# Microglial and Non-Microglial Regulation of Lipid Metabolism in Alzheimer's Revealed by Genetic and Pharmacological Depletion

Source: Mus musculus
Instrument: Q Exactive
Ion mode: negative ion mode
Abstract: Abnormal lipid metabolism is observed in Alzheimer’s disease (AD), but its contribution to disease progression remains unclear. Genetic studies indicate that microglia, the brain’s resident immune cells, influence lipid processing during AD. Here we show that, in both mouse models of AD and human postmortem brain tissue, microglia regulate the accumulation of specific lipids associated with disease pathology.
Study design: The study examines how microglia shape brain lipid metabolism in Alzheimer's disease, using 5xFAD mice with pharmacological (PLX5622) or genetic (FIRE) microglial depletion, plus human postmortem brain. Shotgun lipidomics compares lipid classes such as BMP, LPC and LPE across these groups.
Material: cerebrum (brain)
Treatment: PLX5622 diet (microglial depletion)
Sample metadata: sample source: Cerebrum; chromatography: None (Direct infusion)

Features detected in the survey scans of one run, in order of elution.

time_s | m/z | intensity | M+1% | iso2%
117 | 600.254 | 1.6e4 | - | -
117 | 569.309 | 1.5e4 | - | -
117 | 908.922 | 1.4e4 | - | -
117 | 712.369 | 1.3e4 | - | -
117 | 875.608 | 1.2e4 | - | -
117 | 745.500 | 1.2e4 | - | -
117 | 722.467 | 1.7e4 | - | -
117 | 770.425 | 1.3e4 | - | -
117 | 570.339 | 1.2e4 | - | -
118 | 908.638 | 1.3e4 | - | -
118 | 827.941 | 1.9e4 | - | -
118 | 795.570 | 1.8e4 | - | -
118 | 789.526 | 1.2e4 | - | -
119 | 769.390 | 9.7e3 | - | -
119 | 850.568 | 8.8e3 | - | -
119 | 746.468 | 1.3e4 | - | -
121 | 565.518 | 1.4e4 | - | -
121 | 782.432 | 1.9e4 | - | -
121 | 787.394 | 1.7e4 | - | -
121 | 770.526 | 1.7e4 | - | -
121 | 683.499 | 1.6e4 | - | -
121 | 858.926 | 1.2e4 | - | -
121 | 625.293 | 1.0e4 | - | -
122 | 745.556 | 2.0e4 | - | -
122 | 825.930 | 2.0e4 | - | -
122 | 711.977 | 1.8e4 | - | -
122 | 746.970 | 1.8e4 | - | -
122 | 886.938 | 1.1e4 | - | -
123 | 666.441 | 1.5e4 | - | -
123 | 975.831 | 1.4e4 | - | -
123 | 752.397 | 1.3e4 | - | -
123 | 560.452 | 1.2e4 | - | -
124 | 958.790 | 2.1e4 | - | -
124 | 807.548 | 2.1e4 | - | -
124 | 647.463 | 2.0e4 | - | -
124 | 765.431 | 2.0e4 | - | -
124 | 834.567 | 1.9e4 | - | -
124 | 722.467 | 1.8e4 | - | -
124 | 775.933 | 1.8e4 | - | -
124 | 747.495 | 1.8e4 | - | -
124 | 567.124 | 1.7e4 | - | -
124 | 765.565 | 1.5e4 | - | -
124 | 760.468 | 1.5e4 | - | -
124 | 875.926 | 1.4e4 | - | -
124 | 717.524 | 1.4e4 | - | -
125 | 893.534 | 2.0e4 | - | -
125 | 907.531 | 2.0e4 | - | -
125 | 819.515 | 1.9e4 | - | -
125 | 860.541 | 1.9e4 | - | -
125 | 943.801 | 1.8e4 | - | -
125 | 689.393 | 1.8e4 | - | -
125 | 861.231 | 1.8e4 | - | -
125 | 830.589 | 1.8e4 | - | -
125 | 596.469 | 1.8e4 | - | -
125 | 913.527 | 1.7e4 | - | -
125 | 644.957 | 1.7e4 | - | -
125 | 844.944 | 1.7e4 | - | -
125 | 845.607 | 1.6e4 | - | -
125 | 646.360 | 1.6e4 | - | -
125 | 651.133 | 1.6e4 | - | -
125 | 801.402 | 1.5e4 | - | -
125 | 624.299 | 1.5e4 | - | -
125 | 908.638 | 1.4e4 | - | -
125 | 675.939 | 1.9e4 | - | -
125 | 758.468 | 1.6e4 | - | -
126 | 902.950 | 1.2e4 | - | -
127 | 842.503 | 1.7e4 | - | -
127 | 611.283 | 1.5e4 | - | -
127 | 604.253 | 1.5e4 | - | -
127 | 817.500 | 1.2e4 | - | -
128 | 724.447 | 1.5e4 | - | -
128 | 835.487 | 1.7e4 | - | -
128 | 661.544 | 1.6e4 | - | -
128 | 781.516 | 1.5e4 | - | -
128 | 675.485 | 1.4e4 | - | -
128 | 795.570 | 1.3e4 | - | -
128 | 819.533 | 1.2e4 | - | -
128 | 553.255 | 1.2e4 | - | -
128 | 607.155 | 9.8e3 | - | -
129 | 886.938 | 1.8e4 | - | -
129 | 841.532 | 1.6e4 | - | -
129 | 870.620 | 1.6e4 | - | -
129 | 770.527 | 1.3e4 | - | -
130 | 776.556 | 1.9e4 | - | -
131 | 564.534 | 1.7e4 | - | -
131 | 703.516 | 1.6e4 | - | -
131 | 902.932 | 1.6e4 | - | -
131 | 721.461 | 1.6e4 | - | -
131 | 586.495 | 1.5e4 | - | -
131 | 919.835 | 1.5e4 | - | -
131 | 818.580 | 1.4e4 | - | -
131 | 918.944 | 1.1e4 | - | -
132 | 771.978 | 1.9e4 | - | -
132 | 856.928 | 1.7e4 | - | -
132 | 884.599 | 1.7e4 | - | -
132 | 701.528 | 1.4e4 | - | -
132 | 984.822 | 1.4e4 | - | -
132 | 870.619 | 1.3e4 | - | -
132 | 657.532 | 1.3e4 | - | -
132 | 860.542 | 1.3e4 | - | -
132 | 702.469 | 1.1e4 | 128 | -
132 | 847.529 | 1.1e4 | - | -
133 | 968.845 | 1.5e4 | - | -
133 | 875.927 | 1.8e4 | - | -
133 | 613.301 | 1.5e4 | - | -
133 | 657.484 | 1.3e4 | - | -
134 | 781.532 | 1.4e4 | - | -
134 | 651.386 | 1.2e4 | - | -
135 | 732.479 | 1.9e4 | - | -
135 | 783.978 | 1.4e4 | - | -
135 | 789.526 | 1.3e4 | - | -
135 | 575.946 | 1.3e4 | - | -
135 | 785.992 | 1.1e4 | - | -
135 | 596.470 | 1.0e4 | - | -
136 | 711.475 | 2.0e4 | 66 | -
136 | 796.985 | 1.9e4 | - | -
136 | 834.946 | 1.7e4 | - | -
136 | 925.922 | 1.7e4 | - | -
136 | 682.443 | 1.4e4 | - | -
136 | 670.957 | 1.3e4 | - | -
136 | 759.937 | 1.3e4 | - | -
136 | 742.384 | 1.2e4 | - | -
136 | 784.510 | 9.7e3 | - | -
136 | 604.253 | 1.5e4 | - | -
136 | 908.922 | 1.5e4 | - | -
136 | 567.124 | 1.4e4 | - | -
136 | 682.475 | 1.3e4 | - | -
136 | 557.333 | 9.3e3 | - | -
137 | 725.936 | 1.8e4 | - | -
137 | 722.468 | 1.5e4 | - | -
137 | 624.299 | 1.2e4 | - | -
137 | 877.624 | 1.1e4 | - | -
137 | 787.566 | 2.0e4 | - | -
137 | 897.208 | 1.7e4 | - | -
137 | 653.306 | 1.4e4 | - | -
137 | 756.589 | 1.2e4 | - | -
137 | 747.495 | 1.1e4 | - | -
137 | 841.532 | 1.1e4 | - | -
138 | 830.589 | 1.9e4 | - | -
138 | 675.940 | 1.7e4 | - | -
138 | 787.394 | 1.5e4 | - | -
138 | 721.519 | 1.4e4 | - | -
138 | 902.637 | 1.2e4 | - | -
138 | 783.499 | 1.2e4 | - | -
138 | 685.543 | 1.5e4 | - | -
138 | 793.500 | 1.2e4 | - | -
139 | 580.279 | 9.6e3 | - | -
139 | 997.825 | 1.2e4 | - | -
140 | 724.945 | 1.1e4 | - | -
140 | 902.932 | 1.0e4 | - | -
140 | 696.335 | 9.2e3 | - | -
140 | 758.469 | 1.5e4 | - | -
141 | 776.556 | 1.9e4 | - | -
141 | 875.926 | 1.2e4 | - | -
141 | 779.575 | 1.7e4 | - | -
143 | 795.570 | 1.5e4 | - | -
143 | 817.500 | 1.3e4 | - | -
143 | 775.530 | 1.3e4 | - | -
143 | 702.963 | 1.7e4 | - | -
143 | 908.922 | 1.1e4 | - | -
143 | 756.934 | 1.0e4 | - | -
144 | 655.549 | 1.7e4 | - | -
144 | 653.306 | 1.5e4 | - | -
144 | 819.488 | 1.4e4 | - | -
144 | 565.518 | 1.3e4 | - | -
144 | 867.504 | 1.3e4 | - | -
144 | 819.515 | 1.3e4 | - | -
144 | 888.848 | 2.0e4 | - | -
144 | 760.468 | 1.9e4 | - | -
144 | 661.544 | 1.7e4 | - | -
144 | 853.576 | 1.6e4 | - | -
144 | 971.764 | 1.4e4 | - | -
144 | 670.957 | 1.3e4 | - | -
144 | 789.526 | 1.3e4 | - | -
144 | 973.548 | 1.2e4 | - | -
144 | 568.324 | 1.1e4 | - | -
145 | 590.949 | 1.7e4 | - | -
145 | 720.954 | 8.5e3 | - | -
145 | 740.511 | 1.5e4 | - | -
145 | 897.208 | 1.4e4 | - | -
145 | 837.581 | 1.1e4 | - | -
145 | 797.546 | 9.4e3 | - | -
147 | 862.553 | 2.1e4 | - | -
147 | 703.192 | 1.9e4 | - | -
147 | 842.503 | 1.4e4 | - | -
147 | 944.541 | 1.4e4 | - | -
147 | 796.985 | 1.4e4 | - | -
147 | 816.857 | 1.3e4 | - | -
147 | 880.608 | 1.3e4 | - | -
147 | 567.123 | 1.2e4 | - | -
147 | 604.324 | 1.1e4 | - | -
147 | 712.368 | 1.8e4 | - | -
147 | 799.536 | 1.8e4 | - | -
147 | 908.638 | 1.6e4 | - | -
147 | 685.542 | 1.6e4 | - | -
147 | 913.578 | 1.6e4 | - | -
147 | 599.319 | 1.5e4 | - | -
147 | 683.499 | 1.5e4 | - | -
147 | 596.469 | 1.3e4 | - | -
148 | 823.529 | 1.5e4 | - | -
